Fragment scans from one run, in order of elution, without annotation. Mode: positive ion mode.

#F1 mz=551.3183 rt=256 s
DOMINANT, over 50% at m/z 551.3203.
MAJOR, 20 to 50% at m/z 549.2933 549.3630.
MINOR, 5 to 20% at m/z 184.0665 335.1758 337.1090 337.2039 375.1991 393.2299 548.3420.

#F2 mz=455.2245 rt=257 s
DOMINANT, over 50% at m/z 239.1310.
MAJOR, 20 to 50% at m/z 211.0902 245.1351 267.1264.
MINOR, 5 to 20% at m/z 112.1132 189.1220 240.1287 262.1117 453.2543 453.2921.

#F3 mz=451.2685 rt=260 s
DOMINANT, over 50% at m/z 227.1222 415.2393 449.2546.
MAJOR, 20 to 50% at m/z 93.0682 193.1231 225.1124 245.0091 251.1373 432.2507 433.2546.

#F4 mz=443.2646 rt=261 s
DOMINANT, over 50% at m/z 161.0958 427.2820 441.2142 443.2639.
MAJOR, 20 to 50% at m/z 95.0480 143.1018 171.0988 215.0595 227.0701 405.1262.

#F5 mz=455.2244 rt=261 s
DOMINANT, over 50% at m/z 455.2227.
MINOR, 5 to 20% at m/z 81.0690 93.0657 167.0648 177.1610 265.0936 322.1242 347.1854 419.2938 453.2426.

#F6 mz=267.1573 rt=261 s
DOMINANT, over 50% at m/z 267.1544.
MINOR, 5 to 20% at m/z 95.0799 105.0754 137.1367 140.1094 209.1156 209.1909 233.1568 233.1943 249.2282.

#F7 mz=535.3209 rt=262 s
DOMINANT, over 50% at m/z 251.1303 533.2525 533.2832 533.3170.
MAJOR, 20 to 50% at m/z 99.0431 137.0982 141.0947 335.1435 476.2797 519.3370.

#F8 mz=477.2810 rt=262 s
DOMINANT, over 50% at m/z 475.2659 477.2786.
MAJOR, 20 to 50% at m/z 211.1359 441.2694 443.3098.
MINOR, 5 to 20% at m/z 120.0937 123.0805 137.0459 217.1423 356.1224.

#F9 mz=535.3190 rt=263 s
DOMINANT, over 50% at m/z 535.3173.
MAJOR, 20 to 50% at m/z 533.2935.
MINOR, 5 to 20% at m/z 99.0826 133.0838 166.0884 184.0861 233.0783 309.1725 477.2690 501.2770.

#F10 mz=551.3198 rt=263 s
DOMINANT, over 50% at m/z 549.3196 551.3195.
MAJOR, 20 to 50% at m/z 175.0741.
MINOR, 5 to 20% at m/z 184.0784 227.1329 250.1900 320.1178 465.2311 520.2102 530.0089.

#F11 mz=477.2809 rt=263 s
DOMINANT, over 50% at m/z 475.2701 477.2780.
MAJOR, 20 to 50% at m/z 127.0717 151.1080 227.1306 237.1131 425.2123 441.2683 443.2555 459.2735.

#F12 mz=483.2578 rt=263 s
DOMINANT, over 50% at m/z 483.2569.
MAJOR, 20 to 50% at m/z 117.0875 156.1444 162.0626 167.1057 175.1391 211.1415 233.1790 291.1931 481.2749.

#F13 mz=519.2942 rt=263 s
DOMINANT, over 50% at m/z 517.2994.
MAJOR, 20 to 50% at m/z 191.1104 235.0868 293.2024 317.1673 443.2685 454.2347 499.2389 501.3140 503.3292.

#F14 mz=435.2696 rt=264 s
DOMINANT, over 50% at m/z 435.2684.
MAJOR, 20 to 50% at m/z 433.2580.
MINOR, 5 to 20% at m/z 177.0540 183.1063 317.1750 383.2362 389.2205 399.2591 400.2644 419.2950.

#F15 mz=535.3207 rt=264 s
DOMINANT, over 50% at m/z 533.3065 535.3253.
MINOR, 5 to 20% at m/z 89.0558 153.0574 207.0820 225.1148 231.1340 255.1096 358.2038 533.2718.

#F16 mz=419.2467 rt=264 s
DOMINANT, over 50% at m/z 417.2096.
MAJOR, 20 to 50% at m/z 154.0881 209.0764 217.0782 283.1541 335.2179 351.2130 359.2094 415.2595 417.2520.

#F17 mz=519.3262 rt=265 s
DOMINANT, over 50% at m/z 519.3334.
MAJOR, 20 to 50% at m/z 517.2730.
MINOR, 5 to 20% at m/z 95.0856 125.0938 151.1070 175.1147 269.1409 501.2949 516.3100 517.3187.

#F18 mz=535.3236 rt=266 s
DOMINANT, over 50% at m/z 535.3267.
MAJOR, 20 to 50% at m/z 533.3171.
MINOR, 5 to 20% at m/z 163.1163 184.0753 249.0828 266.1517 277.2227 304.1498 319.1479 533.2330.

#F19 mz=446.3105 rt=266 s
DOMINANT, over 50% at m/z 156.0774.
MAJOR, 20 to 50% at m/z 427.2415.
MINOR, 5 to 20% at m/z 79.0531 99.0435 137.1000 157.0772 239.1274 257.1423 258.1489 409.2289.

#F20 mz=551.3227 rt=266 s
DOMINANT, over 50% at m/z 549.2980 549.3396 551.3179.
MAJOR, 20 to 50% at m/z 199.1287 267.1447 290.2151 308.2225 335.1861 531.3179 549.3729.

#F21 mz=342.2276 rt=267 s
DOMINANT, over 50% at m/z 189.1163 268.1848 324.2124.
MAJOR, 20 to 50% at m/z 105.0347 163.0706 171.1021 193.1538 228.1196 243.1762 249.1861.

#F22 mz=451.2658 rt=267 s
DOMINANT, over 50% at m/z 449.2595.
MAJOR, 20 to 50% at m/z 134.0734 139.0524 151.0743 165.0482 195.1364 307.1989 431.2280.
MINOR, 5 to 20% at m/z 95.0555 167.0991.

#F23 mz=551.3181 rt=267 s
DOMINANT, over 50% at m/z 549.3012.
MAJOR, 20 to 50% at m/z 152.0397 184.0772 189.1134 191.1001 233.1174 291.0681 533.3214 548.3098 549.2275.

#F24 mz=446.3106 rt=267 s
DOMINANT, over 50% at m/z 110.0727 157.0635 227.0929 293.2174 305.1347 306.2225 327.1750 360.1961 399.2755 427.2359.

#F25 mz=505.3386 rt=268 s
DOMINANT, over 50% at m/z 99.0461 227.1273 228.1273 317.2096 323.2170 381.2567 389.1643 489.2656 503.2872 503.3259.

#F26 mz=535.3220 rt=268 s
DOMINANT, over 50% at m/z 533.3128 535.3165.
MINOR, 5 to 20% at m/z 109.0669 166.0792 267.1487 319.1840 349.1862 475.2305 532.2690 533.2274.

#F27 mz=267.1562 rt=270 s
DOMINANT, over 50% at m/z 267.1543.
MAJOR, 20 to 50% at m/z 111.0851.
MINOR, 5 to 20% at m/z 127.0677 165.1309 189.1161 209.1191 221.0517 231.1278 250.1436 265.0808.

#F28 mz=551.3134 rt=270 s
DOMINANT, over 50% at m/z 549.2902 549.3198 549.3705.
MAJOR, 20 to 50% at m/z 184.0638 251.1650 309.1660 311.1667 349.2023 548.2928 549.2440.

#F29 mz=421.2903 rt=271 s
DOMINANT, over 50% at m/z 421.2938.
MAJOR, 20 to 50% at m/z 419.2407 419.2764.
MINOR, 5 to 20% at m/z 403.2575 404.2900 419.1941.
TRACE, up to 5% at m/z 203.0660 227.1210 359.2568 361.1260.

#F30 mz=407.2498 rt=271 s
DOMINANT, over 50% at m/z 407.2471.
MAJOR, 20 to 50% at m/z 252.1331 309.2369 405.1184 405.2206.
MINOR, 5 to 20% at m/z 111.0483 183.1094 233.1084 333.1982 369.2759.

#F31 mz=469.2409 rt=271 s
DOMINANT, over 50% at m/z 467.2696 469.2477.
MAJOR, 20 to 50% at m/z 243.1273 245.1466 257.0763 307.2076.
MINOR, 5 to 20% at m/z 193.0830 211.0925 467.2311 467.3166.

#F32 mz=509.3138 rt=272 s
DOMINANT, over 50% at m/z 507.2692.
MAJOR, 20 to 50% at m/z 91.0562 159.1131 161.0501 179.1067 192.1077 209.0693 267.1612 303.0933 377.2182.

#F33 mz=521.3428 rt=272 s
DOMINANT, over 50% at m/z 519.3151.
MINOR, 5 to 20% at m/z 91.0514 105.0670 231.1711 307.1540 319.1934 331.1141 401.2281 433.2617 518.3120.

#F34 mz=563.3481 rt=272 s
DOMINANT, over 50% at m/z 561.3246 561.3694.
MAJOR, 20 to 50% at m/z 107.0476 171.1259 185.1366 261.0777 450.2643.
MINOR, 5 to 20% at m/z 291.1911 301.1002 445.2707.

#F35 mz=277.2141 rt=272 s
DOMINANT, over 50% at m/z 109.1137 119.0876 149.1043 177.0280 185.1183 197.1069 199.1524 222.2010 229.9892 242.1522.

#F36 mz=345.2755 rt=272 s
DOMINANT, over 50% at m/z 226.2125.
MINOR, 5 to 20% at m/z 163.0873 227.2159 227.2282.

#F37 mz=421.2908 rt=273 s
DOMINANT, over 50% at m/z 421.2965.
MAJOR, 20 to 50% at m/z 419.2521.
MINOR, 5 to 20% at m/z 153.0460 161.1337 227.0968 281.1467 285.1917 402.1566 403.2923 419.2849.

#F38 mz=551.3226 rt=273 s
DOMINANT, over 50% at m/z 549.3343 549.3741 551.3248.
MAJOR, 20 to 50% at m/z 183.1105 291.1620 335.1766 363.2194 435.2498 531.2955 549.4119.

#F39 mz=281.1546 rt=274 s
DOMINANT, over 50% at m/z 281.1559.
MAJOR, 20 to 50% at m/z 211.0791.
MINOR, 5 to 20% at m/z 107.0452 117.0746 133.0669 147.0836 171.1178 187.1165 212.0785 225.1029.

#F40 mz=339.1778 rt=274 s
DOMINANT, over 50% at m/z 337.1105.
MAJOR, 20 to 50% at m/z 113.0897 151.1181 174.9755 175.1134 197.0651 203.1620 208.1716 266.1524 279.1697.

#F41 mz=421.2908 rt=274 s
DOMINANT, over 50% at m/z 421.2894.
MAJOR, 20 to 50% at m/z 419.2572.
MINOR, 5 to 20% at m/z 81.0670 167.1037 240.2391 292.1765 348.2325 402.2340 403.2230 403.2775.

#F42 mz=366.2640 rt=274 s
DOMINANT, over 50% at m/z 366.2679.
MAJOR, 20 to 50% at m/z 147.1133 221.1199 251.1667 347.2173.
MINOR, 5 to 20% at m/z 95.0860 190.1297 307.1963 319.1368 330.2130.

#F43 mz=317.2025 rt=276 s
DOMINANT, over 50% at m/z 149.0594.
MAJOR, 20 to 50% at m/z 129.0537 189.1409 197.1105 233.1938 236.1666 282.2201 286.0866 291.1201 301.1567.

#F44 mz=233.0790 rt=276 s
DOMINANT, over 50% at m/z 233.0827.
MINOR, 5 to 20% at m/z 97.1068 109.0635 169.1181 177.1306 189.1592 193.0138 200.1292 201.9702 225.0193.

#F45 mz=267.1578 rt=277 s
DOMINANT, over 50% at m/z 267.1593.
MINOR, 5 to 20% at m/z 93.0747 97.0964 153.0619 161.1306 175.0730 175.1373 192.9953 249.1071 249.1494.

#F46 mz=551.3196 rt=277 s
DOMINANT, over 50% at m/z 549.2950.
MAJOR, 20 to 50% at m/z 194.1112 214.1452 245.1352 267.1678 279.1248 343.2077 433.2566 549.2459 549.3857.

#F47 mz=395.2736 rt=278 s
DOMINANT, over 50% at m/z 295.2269 377.2726.
MAJOR, 20 to 50% at m/z 179.1149 191.1463 217.1284 239.1797 240.1801 249.1487 267.1782 296.2496.

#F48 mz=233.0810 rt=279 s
DOMINANT, over 50% at m/z 233.0811.
MAJOR, 20 to 50% at m/z 175.1531.
MINOR, 5 to 20% at m/z 215.1334 215.1753 231.1893.

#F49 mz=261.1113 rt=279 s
DOMINANT, over 50% at m/z 163.1461 169.0881 184.0676 186.0228 187.1317 221.0887 226.1615 232.1053 251.1349.
MAJOR, 20 to 50% at m/z 202.1274.

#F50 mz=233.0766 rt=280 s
DOMINANT, over 50% at m/z 99.0777 111.0774 149.0968 171.0369 181.0146 185.1157 215.1525.
MAJOR, 20 to 50% at m/z 95.0836 197.1368 231.1564.

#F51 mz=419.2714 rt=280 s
DOMINANT, over 50% at m/z 419.2750.
MAJOR, 20 to 50% at m/z 417.2397.
MINOR, 5 to 20% at m/z 111.0808 177.0900 245.1382 256.0641 275.1914 395.0000 399.2290 401.2699.

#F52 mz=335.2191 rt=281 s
DOMINANT, over 50% at m/z 335.2151.
MINOR, 5 to 20% at m/z 205.0338 301.1801 319.2841 333.1998.
TRACE, up to 5% at m/z 149.1019 150.0498 168.0637 222.0530 245.1165.

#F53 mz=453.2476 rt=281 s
DOMINANT, over 50% at m/z 453.2472.
MAJOR, 20 to 50% at m/z 451.2629.
MINOR, 5 to 20% at m/z 117.0890 133.1029 135.1242 205.1585 209.1213 227.1259 363.2316 398.2985.

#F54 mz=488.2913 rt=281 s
DOMINANT, over 50% at m/z 227.1238 453.2386.
MAJOR, 20 to 50% at m/z 125.0802 127.0786 153.0995 161.0968 200.1216 245.1448 451.2635 454.2371.

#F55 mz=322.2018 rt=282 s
DOMINANT, over 50% at m/z 95.0816 97.1056 99.0463 111.1128 205.1620 247.1915 253.1058 261.1158 263.1569 279.2262.

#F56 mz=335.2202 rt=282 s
DOMINANT, over 50% at m/z 101.0547 125.0933 147.1097 211.0911 232.1558 233.1041 244.1663 273.1894 317.2033 319.2297.

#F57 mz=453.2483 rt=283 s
DOMINANT, over 50% at m/z 451.2701 453.2515.
MAJOR, 20 to 50% at m/z 193.1622 419.2439.
MINOR, 5 to 20% at m/z 95.0884 244.1790 261.1837 295.1932 299.2061 451.3128.

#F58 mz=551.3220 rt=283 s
DOMINANT, over 50% at m/z 549.3015 551.3142.
MAJOR, 20 to 50% at m/z 159.1191 335.1753 548.3616 549.3658.
MINOR, 5 to 20% at m/z 273.1722 309.1640 351.2216 515.2748.

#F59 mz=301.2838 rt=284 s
DOMINANT, over 50% at m/z 240.2294 301.2813.
MINOR, 5 to 20% at m/z 183.1724 241.2304.

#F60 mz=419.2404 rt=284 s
DOMINANT, over 50% at m/z 419.2356.
MAJOR, 20 to 50% at m/z 417.2545.
MINOR, 5 to 20% at m/z 160.1338 167.0752 171.1391 179.0791 193.0970 228.0735 375.2365 402.2669.

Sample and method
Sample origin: Homo sapiens
Mass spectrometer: maXis
Study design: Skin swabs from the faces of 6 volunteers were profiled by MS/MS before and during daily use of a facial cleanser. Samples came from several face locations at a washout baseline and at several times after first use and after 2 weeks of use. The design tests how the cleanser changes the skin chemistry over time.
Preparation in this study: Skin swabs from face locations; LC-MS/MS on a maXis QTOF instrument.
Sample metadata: treatment: Colgate facial cleanser; time: day 1, 8 hours after first use; material: facial skin swab
Project: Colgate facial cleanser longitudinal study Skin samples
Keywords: Facial cleanser, skin, temporal
